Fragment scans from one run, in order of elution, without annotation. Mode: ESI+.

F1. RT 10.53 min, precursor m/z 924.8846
	922.0120:100
	923.0259:27
	789.9898:14
	178.9731:7
	747.0178:7
	922.1442:7
	678.9837:6
	770.3052:6
	834.2942:6
	873.6319:6
	700.9093:5
	749.1289:5
	442.0520:5
	557.0685:5
	677.9744:5
	819.8026:5
	656.3154:5
	845.3287:5
	921.7623:5

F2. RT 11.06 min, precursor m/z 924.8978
	922.0154:100
	923.0166:46
	923.1071:10
	748.8801:10
	878.3963:10
	750.6886:9
	661.6184:9
	816.7188:8
	922.8955:8
	677.9877:8
	293.2080:8
	868.3077:7
	494.3000:7
	792.0075:7
	213.1653:7
	857.3452:7
	922.8351:7
	789.9836:7
	565.9690:6
	791.0115:5

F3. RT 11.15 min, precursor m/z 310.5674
	244.3089:100
	196.1945:92
	248.8981:88
	226.9453:82
	51.0376:78
	181.1599:75
	163.0791:71

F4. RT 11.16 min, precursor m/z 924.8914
	922.0187:100
	923.0157:18
	789.9891:15
	324.6500:8
	610.8469:8
	872.7394:7
	107.0372:7
	254.9861:7
	107.9633:6
	376.8493:6
	596.1708:6
	871.7641:6
	666.9355:6
	839.6019:6
	920.8571:6
	922.1879:6
	923.1207:5
	790.9813:5

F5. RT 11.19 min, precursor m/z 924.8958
	922.0137:100
	923.0189:27
	677.9788:11
	438.7112:10
	186.9953:8
	678.9706:8
	819.1893:8
	545.9570:7
	790.9950:7
	365.1969:7
	790.0116:7
	510.8008:6
	820.6418:6
	813.7606:6
	428.4959:6
	579.9715:6
	176.0238:6
	479.0282:6
	704.5716:6
	922.1529:6

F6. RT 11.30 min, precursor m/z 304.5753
	222.2602:100
	202.9267:94
	235.8924:88
	122.0869:86
	280.8646:86
	194.8693:80
	232.0462:69

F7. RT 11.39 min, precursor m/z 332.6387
	270.2954:100
	234.2335:97
	266.8836:97
	320.6920:91
	247.8967:86
	233.9230:84
	309.8693:84
	272.2861:79
	191.0617:75
	158.9641:74
	316.2827:72
	230.1653:70
	150.0530:68
	272.9476:68
	165.0357:65
	291.8861:65
	271.2793:61

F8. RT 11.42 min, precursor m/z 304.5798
	256.2654:100
	257.2636:33
	118.0875:19
	139.0340:18
	302.9191:18
	122.0811:17
	286.9182:16
	286.2772:15
	179.9753:15
	260.2405:15
	191.8849:14
	242.9696:14
	245.8963:14
	161.1261:14
	224.7948:14
	136.9588:13
	143.8580:13
	109.0162:13
	188.0136:13
	262.1761:13
	289.7795:13
	265.1220:12
	85.9484:12
	181.0417:12
	220.9399:12
	262.8723:12
	301.9236:12
	109.8820:12
	235.7523:11

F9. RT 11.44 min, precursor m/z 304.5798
	256.2623:100
	257.2672:29
	286.2679:22
	118.0843:17
	118.9494:12
	251.1208:11
	226.1808:10
	261.0916:10
	271.3383:10
	47.9345:10
	118.0550:10
	197.7939:10
	287.2784:10
	230.1594:9
	235.8805:9
	242.0061:9
	193.8021:9
	242.2413:9
	182.9283:9
	214.8525:9
	261.1655:9
	295.3154:9
	190.9353:8
	212.7813:8
	245.1170:8
	303.0541:8
	280.8747:8

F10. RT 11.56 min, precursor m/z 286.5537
	268.2632:100
	269.2681:15
	100.0743:12
	202.1672:6
	97.9261:6
	189.8746:5
	203.1386:5
	284.2136:5
	220.8705:4
	252.9638:4
	217.0789:4
	226.2692:4
	218.8587:4
	141.1262:4
	218.2117:4
	270.2677:4
	175.1313:4
	243.1821:4
	108.9656:4
	144.9903:4
	57.0071:4
	148.0001:3
	279.8471:3

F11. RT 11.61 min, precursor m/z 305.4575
	303.2802:100
	166.9170:41
	162.9012:35
	286.9307:35
	279.9078:34
	108.0859:30
	139.0834:30
	176.8742:29
	218.9215:29
	172.8651:28
	169.0726:27
	167.1047:25
	191.9288:25
	228.1293:25
	245.0977:24
	263.0683:24
	283.9057:24
	263.9048:23

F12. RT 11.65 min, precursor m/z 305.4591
	245.9303:100
	261.9099:83
	280.8691:77
	303.1935:72
	303.2748:72
	220.9975:68
	253.7392:67
	303.1562:67

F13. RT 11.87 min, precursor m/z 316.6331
	286.1158:100
	106.0921:98
	277.1389:91
	314.2787:87
	256.2558:85
	272.0163:71
	275.9050:69
	167.9158:65

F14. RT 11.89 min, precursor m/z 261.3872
	197.0956:100
	63.0451:67
	62.9141:64
	129.9688:64
	218.2106:60
	183.8638:59
	256.8500:57
	186.1231:56
	215.0746:56
	259.1154:53

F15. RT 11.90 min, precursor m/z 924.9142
	922.0104:100
	923.0135:22
	789.9898:12
	922.5489:7
	791.0115:7
	921.8965:6
	333.0497:6
	869.4616:6
	342.9536:5
	350.9686:5
	920.9484:5
	758.3502:5
	921.5401:5
	578.9442:5
	644.0891:5
	921.0208:5
	621.6592:4
	898.9850:4

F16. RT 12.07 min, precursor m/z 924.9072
	922.0150:100
	923.0153:36
	677.9705:10
	163.0674:8
	744.1116:7
	559.0678:7
	788.3763:7
	905.8389:7
	416.1617:7
	428.9777:6
	769.9572:6
	789.9898:6
	773.0128:6
	252.8945:6
	402.2422:6
	106.8592:5
	658.6629:5
	257.1196:5
	350.9120:5
	451.3850:5
	663.8553:5
	726.4775:5
	881.5275:5
	923.1213:4
	541.1865:4

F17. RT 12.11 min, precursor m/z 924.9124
	922.0117:100
	923.0107:31
	565.9579:11
	716.2458:6
	675.9919:6
	246.1354:6
	677.9849:6
	889.2944:6
	836.6743:5
	567.9415:5
	741.3903:5
	697.5750:5
	789.9845:4
	922.8359:4

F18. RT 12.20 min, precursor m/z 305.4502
	251.8839:100
	285.9113:80
	141.0105:75
	267.8723:63
	130.9693:61
	85.9788:54
	120.9902:51
	236.9231:51
	227.8874:49
	229.0044:49
	302.9135:35

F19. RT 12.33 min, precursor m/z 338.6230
	239.1642:100
	86.0668:82
	240.1591:62
	299.1921:62
	143.1682:59
	184.8840:59
	247.8845:59
	217.9544:56
	210.2062:54
	337.1081:54
	277.0179:53
	285.1794:53

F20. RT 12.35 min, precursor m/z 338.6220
	239.1679:100
	310.9893:46
	319.7507:46
	188.0734:44
	279.1583:44
	337.0967:39
	271.9756:34

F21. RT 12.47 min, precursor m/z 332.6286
	284.2951:100
	285.2962:24
	287.1891:19
	233.0997:16
	245.0055:16
	199.9006:14
	328.6662:14
	119.0721:13
	277.1376:13
	303.9255:13
	223.8297:13
	71.0975:13
	309.8711:13
	286.6971:12
	183.2269:12
	279.1382:12
	331.1196:12
	314.2969:12
	330.2322:12

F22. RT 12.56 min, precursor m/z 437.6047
	324.8122:100
	361.0204:100
	128.0807:98
	422.3508:91
	378.0410:83
	232.2325:81
	321.8574:81
	382.2845:80
	193.0887:78
	297.2456:78
	321.1333:76
	379.0358:74
	421.3578:74
	262.3065:70
	298.2445:69
	279.0260:67
	381.3050:67
	435.2260:67
	261.0675:65
	371.9197:65
	379.9775:65

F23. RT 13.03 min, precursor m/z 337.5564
	239.1613:100
	104.8826:19
	223.9129:19
	279.1306:15

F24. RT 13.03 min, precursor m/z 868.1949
	453.1687:100
	454.1712:28
	455.1713:16
	311.2545:3
	456.1713:3
	452.2736:3
	454.2811:3
	368.3731:3
	453.3720:2
	437.1940:2
	360.2323:2
	795.8899:2

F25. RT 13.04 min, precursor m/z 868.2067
	453.1683:100
	454.1719:42
	455.1700:13
	456.1769:6
	437.1936:5
	408.2580:3
	311.2555:3
	453.2835:3
	447.3121:3
	189.1955:2
	342.2574:2
	453.0399:2
	437.2531:2
	451.6859:2
	62.0819:2
	448.0150:2
	283.1992:2
	302.9564:2
	454.2315:2
	367.1314:2
	418.1899:2

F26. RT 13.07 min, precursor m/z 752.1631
	337.2353:100
	437.1909:38
	338.2387:25
	438.2002:13
	339.2396:12
	267.0974:8
	321.1832:8
	85.9528:8
	336.2626:8
	338.3740:8
	328.3533:7
	438.2407:7
	127.0353:7
	261.0424:7
	209.1453:6
	132.8746:6
	678.3840:6
	335.1472:6
	439.2164:6

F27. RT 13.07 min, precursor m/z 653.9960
	437.1967:100
	438.1949:32
	439.1968:12
	440.8600:7
	437.1295:6
	437.0754:5
	411.4516:5
	433.4479:4
	438.2775:4
	164.0649:4
	606.0915:4
	214.7494:4
	432.8476:4
	337.2444:4
	574.6511:4
	310.9973:3
	384.7616:3
	440.2044:3
	483.9741:3
	606.1257:3
	438.1213:3

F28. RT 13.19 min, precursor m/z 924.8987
	922.0089:100
	923.0129:33
	789.9816:10
	664.1743:9
	677.9775:9
	474.9531:9
	791.0052:9
	871.0937:8
	158.9606:8
	476.7280:8
	328.2490:8
	341.0881:8
	583.1810:8
	782.7795:8
	679.9709:7
	785.6709:7
	852.0461:7
	881.7122:7
	402.8337:6
	650.1298:6
	803.2946:6
	764.8168:6

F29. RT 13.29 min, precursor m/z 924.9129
	922.0132:100
	923.0155:23
	789.9857:10
	732.6743:7
	677.9803:6
	565.9574:6
	923.0773:6
	455.9451:6
	226.9537:5
	239.1572:5
	516.9703:5
	327.1866:5
	615.2061:5
	657.9642:5
	768.6893:5
	678.0736:5
	879.3154:5
	483.9044:5
	678.9777:5
	922.7275:4

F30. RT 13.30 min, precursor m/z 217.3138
	111.1174:100
	97.0632:42
	171.8088:39
	145.0139:33
	176.9736:32
	106.0956:31
	203.7913:31
	120.8786:29
	207.1390:29
	129.1268:26
	113.0585:26
	119.9985:25
	205.8212:25

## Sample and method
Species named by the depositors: Microbial and fungal isolates from lichen
Instrument: maXis
Run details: material: agar culture extract
Project: Lichen isolates
